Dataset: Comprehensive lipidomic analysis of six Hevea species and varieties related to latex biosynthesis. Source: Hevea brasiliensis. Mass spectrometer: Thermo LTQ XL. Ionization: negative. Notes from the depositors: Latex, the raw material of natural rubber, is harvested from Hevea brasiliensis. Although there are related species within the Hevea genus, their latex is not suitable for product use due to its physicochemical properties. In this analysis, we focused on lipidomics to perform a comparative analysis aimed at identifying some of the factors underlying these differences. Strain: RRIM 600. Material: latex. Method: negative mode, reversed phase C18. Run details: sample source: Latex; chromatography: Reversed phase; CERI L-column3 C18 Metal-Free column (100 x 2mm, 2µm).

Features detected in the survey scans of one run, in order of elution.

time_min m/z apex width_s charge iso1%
15.09 485.3 4.0e3 35 - -
15.14 593.2 9.7e3 193 - -
15.21 249.1 1.6e4 91 - -
15.21 233.2 6.9e3 48 - -
15.29 642.1 3.1e3 48 - -
15.29 1262.7 2.2e3 10 - -
15.32 594.2 4.9e3 49 - -
15.32 685.2 3.5e3 31 - -
15.35 543.1 5.1e3 53 1 42
15.38 233.2 7.3e3 86 - -
15.38 503.1 3.4e3 25 - -
15.45 880.4 1.8e3 11 - -
15.58 805.2 3.3e3 65 - -
15.58 234.2 2.0e3 10 - -
15.59 715.2 4.1e3 49 - -
15.60 485.3 3.7e3 54 - -
15.73 1262.7 2.2e3 37 - -
15.78 250.2 2.4e3 13 - -
15.83 502.1 6.0e3 100 - -
15.83 1146.0 3.0e3 300 - -
15.94 249.1 1.6e4 120 - -
16.08 715.2 3.0e3 45 - -
16.10 655.4 2.5e3 5 - -
16.17 641.1 8.0e3 547 - -
16.21 369.3 3.7e3 9 - -
16.30 685.2 4.1e3 182 - -
16.30 880.4 2.1e3 12 - -
16.37 748.5 2.5e3 9 - -
16.42 543.1 6.2e3 193 - -
16.42 758.5 4.7e3 11 - -
16.43 1135.7 5.2e3 11 1 75
16.45 501.1 1.3e4 111 - -
16.45 791.5 7.7e3 20 1 63
16.60 1119.7 5.9e3 9 1 72
16.60 637.1 4.9e3 192 - -
16.63 881.2 3.2e3 38 - -
16.63 1262.7 2.0e3 10 - -
16.66 833.5 4.2e3 10 1 61
16.69 642.1 3.2e3 105 - -
16.84 1122.3 2.6e3 153 - -
